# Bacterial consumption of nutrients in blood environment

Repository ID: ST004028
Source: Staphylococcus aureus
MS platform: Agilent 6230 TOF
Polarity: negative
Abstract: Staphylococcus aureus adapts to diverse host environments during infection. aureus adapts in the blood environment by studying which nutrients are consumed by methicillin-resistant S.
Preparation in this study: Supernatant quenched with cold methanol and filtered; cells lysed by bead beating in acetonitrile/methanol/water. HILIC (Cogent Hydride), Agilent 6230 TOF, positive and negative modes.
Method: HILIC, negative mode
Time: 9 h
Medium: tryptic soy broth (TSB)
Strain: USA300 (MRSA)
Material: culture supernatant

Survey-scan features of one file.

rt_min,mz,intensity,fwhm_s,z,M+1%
12.14,420.200,2.8e4,15,-,-
12.14,995.493,1.8e4,11,1,58
12.14,858.387,1.2e4,13,1,56
12.14,422.198,1.1e4,16,-,-
12.14,836.414,1.1e4,14,-,-
12.14,442.183,9.3e3,14,1,27
12.14,520.199,7.2e3,9,-,-
12.14,868.417,6.9e3,12,-,-
12.14,622.320,5.9e3,16,-,-
12.14,520.266,5.9e3,11,-,-
12.14,597.279,5.9e3,15,-,-
12.14,444.218,5.7e3,8,-,-
12.14,270.957,5.7e3,27,-,-
12.16,523.323,4.3e4,13,1,31
12.16,637.314,8.5e3,13,-,-
12.16,591.309,7.4e3,15,-,-
12.16,560.296,6.4e3,15,-,-
12.16,339.144,6.0e3,16,-,-
12.18,559.299,1.9e4,14,1,38
12.18,164.938,1.5e4,9,-,-
12.18,581.278,1.1e4,16,1,34
12.18,259.139,9.7e3,10,-,-
12.18,287.090,7.0e3,17,-,-
12.18,849.358,7.0e3,6,1,53
12.18,502.224,6.6e3,12,1,42
12.19,251.113,1.7e4,14,1,16
12.19,295.110,1.5e4,10,-,-
12.19,721.386,6.2e3,16,-,-
12.19,137.006,5.7e3,11,-,-
12.19,325.127,5.6e3,15,-,-
12.21,349.164,9.1e3,16,-,-
12.21,297.108,5.6e3,10,-,-
12.23,90.136,9.2e3,11,-,-
12.23,365.107,8.8e3,16,-,-
12.23,537.263,8.7e3,14,-,-
12.23,421.202,7.3e3,16,-,-
12.24,360.187,2.6e4,8,1,21
12.24,396.164,2.5e4,10,1,20
12.24,740.333,2.2e4,9,1,39
12.24,309.132,2.0e4,9,1,20
12.24,527.236,1.5e4,14,1,34
12.24,273.155,1.4e4,8,-,-
12.24,707.373,7.2e3,14,1,49
12.24,598.286,6.4e3,12,-,-
12.24,491.238,6.2e3,15,-,-
12.24,511.252,5.3e3,7,-,-
12.26,798.291,7.7e3,11,1,42
12.26,410.180,7.6e3,13,-,-
12.26,583.272,7.1e3,18,1,57
12.28,693.333,1.1e4,10,1,40
12.28,366.152,5.6e3,18,-,-
12.29,546.278,1.3e4,13,1,33
12.29,829.385,7.8e3,9,1,43
12.29,505.252,6.0e3,14,-,-
12.31,155.865,6.0e3,35,-,-
12.34,134.889,3.2e4,20,1,12
12.34,631.328,8.0e3,13,-,-
12.34,483.199,7.7e3,9,-,-
12.34,267.122,6.7e3,14,-,-
12.34,543.280,5.5e3,7,-,-
12.36,735.295,2.6e4,7,1,41
12.36,745.324,1.1e4,8,1,44
12.36,153.867,9.3e3,26,-,-
12.36,793.255,7.9e3,8,1,35
12.36,915.434,7.4e3,9,1,64
12.36,797.280,6.3e3,8,-,-
12.36,762.346,6.2e3,9,1,53
12.36,447.219,6.1e3,5,-,-
12.38,775.304,7.4e3,8,1,46
12.38,116.927,7.3e3,64,-,-
12.38,524.221,6.6e3,5,-,-
12.38,937.417,6.5e3,8,1,51
12.38,803.282,5.7e3,8,-,-
12.39,259.815,9.5e3,19,-,-
12.41,255.821,2.5e4,19,1,10
12.41,197.807,1.1e4,18,-,-
12.41,205.839,8.5e3,26,-,-
12.43,158.845,3.5e4,34,-,-
12.43,1080.605,1.6e4,6,1,63
12.43,163.896,1.2e4,37,-,-
12.43,1138.563,6.0e3,6,1,60
12.44,134.865,4.4e4,33,-,-
12.44,309.086,2.4e4,11,1,15
12.44,387.103,1.9e4,12,-,-
12.44,195.810,8.4e3,21,-,-
12.46,132.867,4.1e4,52,-,-
12.46,154.909,6.0e3,6,-,-
12.46,1035.761,5.8e3,10,-,-
12.46,265.850,5.3e3,14,-,-
12.48,155.011,2.6e4,36,-,-
12.48,207.836,8.5e3,30,-,-
12.49,83.975,1.0e4,27,-,-
12.49,157.009,1.0e4,33,-,-
12.49,826.405,9.6e3,6,1,47
12.49,232.928,7.4e3,6,-,-
12.51,310.150,1.7e4,8,1,22
12.51,264.143,5.8e3,10,-,-
12.51,521.249,5.4e3,4,-,-
12.53,502.244,3.8e4,8,1,29
12.53,98.957,1.4e4,23,-,-
